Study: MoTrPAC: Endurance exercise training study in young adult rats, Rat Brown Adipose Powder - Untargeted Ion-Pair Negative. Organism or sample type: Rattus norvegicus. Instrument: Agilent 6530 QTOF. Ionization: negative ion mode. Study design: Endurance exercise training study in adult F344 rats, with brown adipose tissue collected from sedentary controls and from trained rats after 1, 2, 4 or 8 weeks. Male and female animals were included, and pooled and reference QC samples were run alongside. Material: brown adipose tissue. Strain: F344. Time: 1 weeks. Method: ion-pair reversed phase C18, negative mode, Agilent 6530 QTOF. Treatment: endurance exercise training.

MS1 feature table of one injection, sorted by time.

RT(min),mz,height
13.39,641.033,4.4e3
13.39,689.041,4.3e3
13.39,617.024,4.1e3
13.39,671.033,3.9e3
13.39,805.047,3.8e3
13.39,547.016,3.3e3
13.39,529.016,3.0e3
13.39,541.012,3.0e3
13.39,734.045,2.8e3
13.39,702.039,2.6e3
13.39,451.005,2.6e3
13.39,513.015,2.6e3
13.39,638.044,2.4e3
13.39,863.056,2.3e3
13.39,481.015,2.2e3
13.39,776.047,2.1e3
13.41,637.028,5.5e3
13.41,587.021,5.4e3
13.41,649.025,4.7e3
13.41,723.037,4.4e3
13.41,581.024,4.4e3
13.41,657.036,4.3e3
13.41,753.043,4.1e3
13.41,745.041,3.9e3
13.41,783.052,3.8e3
13.41,809.047,3.6e3
13.41,533.013,3.1e3
13.41,489.017,2.9e3
13.41,688.044,2.8e3
13.41,736.049,2.4e3
13.41,859.055,2.3e3
13.41,578.032,2.3e3
13.41,437.003,2.1e3
13.41,716.040,2.1e3
13.41,871.047,2.0e3
13.43,683.032,5.6e3
13.43,677.033,5.0e3
13.43,631.026,4.9e3
13.43,629.031,4.8e3
13.43,695.031,4.8e3
13.43,605.017,4.6e3
13.43,569.023,4.5e3
13.43,597.024,4.4e3
13.43,755.043,4.3e3
13.43,555.016,4.1e3
13.43,635.026,4.0e3
13.43,565.025,4.0e3
13.43,621.032,3.8e3
13.43,591.020,3.7e3
13.43,559.020,3.7e3
13.43,280.159,3.1e3
13.43,543.022,3.1e3
13.43,644.034,2.8e3
13.43,509.013,2.8e3
13.43,616.038,2.7e3
13.43,732.035,2.3e3
13.43,855.059,2.3e3
13.43,590.030,2.2e3
13.44,458.240,5.7e3
13.44,651.029,5.7e3
13.44,679.042,4.7e3
13.44,745.035,4.5e3
13.44,689.034,4.4e3
13.44,625.030,3.9e3
13.44,797.050,3.7e3
13.44,823.047,3.5e3
13.44,531.022,3.4e3
13.44,817.047,3.4e3
13.44,793.047,3.3e3
13.44,821.050,3.3e3
13.44,664.032,3.2e3
13.44,598.033,3.0e3
13.44,528.068,2.9e3
13.44,750.050,2.8e3
13.44,449.150,2.5e3
13.44,712.044,2.3e3
13.44,534.020,2.3e3
13.44,861.062,2.1e3
13.46,684.240,8.3e3
13.46,769.217,6.0e3
13.46,939.171,5.4e3
13.46,854.194,5.2e3
13.46,679.032,4.8e3
13.46,747.042,4.7e3
13.46,743.042,4.7e3
13.46,709.035,4.6e3
13.46,647.032,4.5e3
13.46,721.039,4.5e3
13.46,791.044,4.4e3
13.46,819.048,3.9e3
13.46,781.047,3.8e3
13.46,803.051,3.5e3
13.46,1024.150,3.2e3
13.46,616.027,2.9e3
13.46,843.056,2.8e3
13.46,1109.128,2.8e3
13.46,614.030,2.7e3
13.46,758.046,2.7e3
13.46,672.049,2.6e3
13.46,493.011,2.6e3
13.46,600.023,2.5e3
13.46,762.047,2.3e3
13.46,465.017,2.2e3
13.46,552.019,2.1e3
13.46,1194.103,2.1e3
13.46,403.004,2.1e3
13.48,892.213,6.9e3
13.48,741.039,5.1e3
13.48,555.353,4.8e3
13.48,657.030,4.6e3
13.48,739.039,4.5e3
13.48,583.028,4.3e3
13.48,685.035,3.9e3
13.48,777.041,3.9e3
13.48,735.039,3.9e3
13.48,811.055,3.6e3
13.48,585.017,3.4e3
13.48,829.052,3.0e3
13.48,813.053,3.0e3
13.48,825.050,2.9e3
13.48,734.050,2.4e3
13.48,608.035,2.4e3
13.48,574.019,2.3e3
13.48,582.020,2.2e3
13.49,316.921,8.4e3
13.49,693.036,5.1e3
13.49,643.032,4.9e3
13.49,567.014,4.2e3
13.49,653.033,3.9e3
13.49,667.033,3.9e3
13.49,801.050,3.6e3
13.49,579.018,3.6e3
13.49,553.014,3.1e3
13.49,646.033,3.1e3
13.49,589.015,3.0e3
13.49,835.046,3.0e3
13.49,839.058,2.9e3
13.49,507.010,2.9e3
13.49,682.036,2.8e3
13.49,760.043,2.6e3
13.49,463.004,2.5e3
13.49,845.053,2.4e3
13.49,525.012,2.4e3
13.49,875.064,2.1e3
13.51,711.035,5.2e3
13.51,697.036,5.0e3
13.51,691.036,4.8e3
13.51,661.033,4.4e3
13.51,731.036,4.1e3
13.51,767.049,4.0e3
13.51,785.051,3.9e3
13.51,799.052,3.3e3
13.51,807.052,3.1e3
13.51,712.047,3.0e3
13.51,612.030,2.6e3
13.51,865.058,2.5e3
13.51,610.032,2.5e3
13.51,620.037,2.2e3
13.51,875.053,2.2e3
13.53,619.024,6.0e3
13.53,701.031,5.6e3
13.53,727.033,5.3e3
13.53,675.034,4.5e3
13.53,773.044,4.4e3
13.53,763.036,4.4e3
13.53,765.043,4.2e3
13.53,719.038,4.1e3
13.53,771.044,4.0e3
13.53,795.044,3.4e3
13.53,630.035,3.1e3
13.53,742.045,2.9e3
13.53,835.060,2.8e3
13.53,660.035,2.5e3
13.53,857.064,2.2e3
13.53,877.062,2.1e3
13.54,464.302,1.1e4
13.54,715.038,5.3e3
13.54,665.034,4.9e3
13.54,757.040,4.6e3
13.54,759.043,4.5e3
13.54,779.046,4.4e3
13.54,703.037,4.0e3
13.54,652.033,2.9e3
13.54,634.258,2.9e3
13.54,817.054,2.8e3
13.54,726.049,2.6e3
13.54,614.024,2.5e3
13.54,719.234,2.5e3
13.54,867.061,2.4e3
13.54,638.034,2.2e3
13.56,696.038,3.2e3
13.56,527.011,3.0e3
13.56,688.035,2.9e3
13.56,549.280,2.4e3
13.56,778.047,2.3e3
13.56,606.022,2.2e3
13.56,782.049,2.1e3
13.58,787.046,4.6e3
13.58,729.038,4.6e3
13.58,655.032,4.3e3
13.58,603.017,3.1e3
13.58,571.017,2.9e3
13.58,626.034,2.8e3
13.58,744.050,2.8e3
13.58,841.061,2.5e3
13.58,416.276,2.1e3
13.58,475.001,2.1e3
13.58,588.028,2.1e3
13.59,447.134,9.0e3
13.59,510.130,5.5e3
13.59,669.022,5.3e3
13.59,573.012,4.2e3
13.59,737.041,4.2e3
13.59,617.087,3.4e3
13.59,766.051,2.9e3
13.59,754.054,2.8e3
13.59,674.042,2.7e3
13.59,692.045,2.7e3
13.59,798.052,2.5e3
13.59,521.008,2.3e3
13.59,700.042,2.3e3
13.59,628.031,2.3e3
13.59,816.058,2.1e3
13.59,818.053,2.0e3
13.61,647.024,4.7e3
13.61,717.037,4.6e3
13.61,725.036,4.6e3
13.61,775.045,3.9e3
13.61,761.039,3.6e3
13.61,690.041,3.1e3
13.61,694.039,2.9e3
13.61,744.042,2.7e3
13.61,770.053,2.6e3
13.61,804.056,2.2e3
13.61,824.061,2.2e3
13.63,711.031,4.3e3
13.63,681.025,4.2e3
13.63,655.023,3.5e3
13.63,473.269,2.9e3
13.63,774.055,2.3e3
13.63,756.050,2.3e3
13.63,664.355,2.1e3
13.64,868.065,4.6e3
13.64,601.019,4.1e3
13.64,623.017,3.8e3
13.64,445.200,3.7e3
13.64,740.044,3.2e3
13.64,537.012,3.1e3
13.64,831.053,2.9e3
13.64,764.046,2.8e3
13.64,784.053,2.7e3
13.64,545.009,2.4e3
13.64,660.039,2.4e3
13.64,802.050,2.3e3
13.64,806.057,2.2e3
13.66,911.764,9.4e3
13.66,1166.697,6.1e3
13.66,733.038,5.0e3
13.66,707.036,4.7e3
13.66,751.040,4.5e3
13.66,789.045,3.9e3
13.66,551.011,3.3e3
13.66,653.023,3.1e3
13.66,722.050,2.6e3
13.66,543.013,2.3e3
13.66,718.041,2.3e3
13.66,822.055,2.2e3
13.66,782.054,2.2e3
13.66,794.048,2.1e3
13.66,495.003,2.1e3
13.68,996.741,9.9e3
13.68,359.185,4.5e3
13.68,631.018,4.0e3
13.68,728.039,3.2e3
13.68,648.030,3.0e3
13.68,430.291,2.9e3
13.68,676.039,2.8e3
13.68,621.021,2.8e3
13.68,710.041,2.8e3
13.68,732.045,2.7e3
13.68,792.052,2.5e3
13.68,680.040,2.4e3
13.68,752.053,2.4e3
13.68,756.047,2.4e3
13.68,800.055,2.3e3
13.68,598.024,2.2e3
13.68,531.012,2.2e3
13.68,654.029,2.1e3
13.68,854.055,2.1e3
13.69,1081.719,8.0e3
13.69,362.158,7.8e3
13.69,641.024,3.8e3
13.69,629.021,3.6e3
13.69,720.039,2.8e3
13.69,652.027,2.8e3
13.69,746.040,2.7e3
13.69,391.288,2.7e3
13.69,702.042,2.6e3
13.69,768.055,2.6e3
13.69,776.049,2.5e3
13.69,714.039,2.4e3
13.71,693.028,4.4e3
13.71,665.026,4.0e3
13.71,724.044,3.0e3
13.71,726.045,2.6e3
13.71,533.008,2.6e3
13.71,557.011,2.6e3
13.71,736.048,2.1e3
13.71,836.060,2.1e3
13.71,850.064,2.1e3
13.73,657.022,3.2e3
13.73,706.041,2.9e3
13.73,678.042,2.7e3
13.73,698.046,2.5e3
13.73,790.050,2.4e3
13.73,674.038,2.0e3
13.74,537.343,1.1e4
13.74,687.028,4.5e3
13.74,591.010,3.4e3
13.74,635.012,3.2e3
13.74,609.017,2.8e3
13.74,748.050,2.8e3
13.74,730.036,2.6e3
13.74,834.050,2.5e3
13.74,539.012,2.5e3
13.74,793.054,2.5e3
13.74,780.050,2.5e3
13.74,796.051,2.3e3
13.74,519.010,2.3e3
13.76,655.016,3.8e3
13.76,722.038,2.7e3
13.76,650.024,2.3e3
13.76,807.040,2.2e3
13.76,786.061,2.0e3
13.78,838.544,8.3e3
13.78,515.315,5.6e3
13.78,796.496,4.9e3
13.78,782.480,4.6e3
13.78,141.017,4.5e3
13.78,525.342,4.4e3
13.78,621.361,4.1e3
13.78,656.045,2.9e3
13.78,445.302,2.9e3
13.78,811.060,2.3e3
13.78,646.026,2.2e3
13.79,231.943,7.2e3
13.79,712.412,2.7e3
13.79,812.022,2.2e3
13.81,323.186,4.5e3
13.81,757.039,2.4e3
13.81,685.023,2.4e3
13.81,641.017,2.1e3
13.83,953.043,4.4e3
13.83,758.044,2.1e3
13.84,498.290,7.7e3
13.84,964.268,4.7e3
13.84,988.267,4.1e3
13.84,787.034,2.3e3
13.86,496.304,5.9e3
13.86,1123.004,3.2e3
13.86,645.021,2.8e3
13.89,492.257,3.9e3
13.89,514.360,2.9e3
13.89,551.326,2.7e3
13.89,1172.074,2.1e3
13.91,475.285,6.0e3
13.91,701.023,2.2e3
13.91,1143.053,2.2e3
13.91,647.012,2.1e3
13.93,426.261,3.3e3
13.93,1189.055,2.2e3
13.94,499.286,9.2e3
13.94,1038.022,3.8e3
13.94,1127.050,2.3e3
13.94,1099.052,2.2e3
13.94,1073.045,2.1e3
13.96,468.260,4.6e3
13.96,389.308,2.9e3
13.96,1029.041,2.4e3
13.96,1121.052,2.3e3
13.96,1171.059,2.2e3
13.96,1155.060,2.2e3
13.96,1087.063,2.2e3
13.96,1169.056,2.1e3
13.96,1147.054,2.1e3
13.96,1177.055,2.1e3
14.01,920.204,4.1e3
14.01,1127.010,2.9e3
14.03,1079.004,2.5e3
14.04,1166.647,7.8e3
14.08,953.001,4.6e3
14.08,1143.000,3.2e3
14.08,1052.998,2.7e3
14.08,984.990,2.1e3
14.09,1081.669,9.0e3
14.09,868.023,3.9e3
14.09,280.147,3.7e3
14.09,1116.998,3.5e3
14.09,1101.006,3.1e3
14.09,1055.002,3.0e3
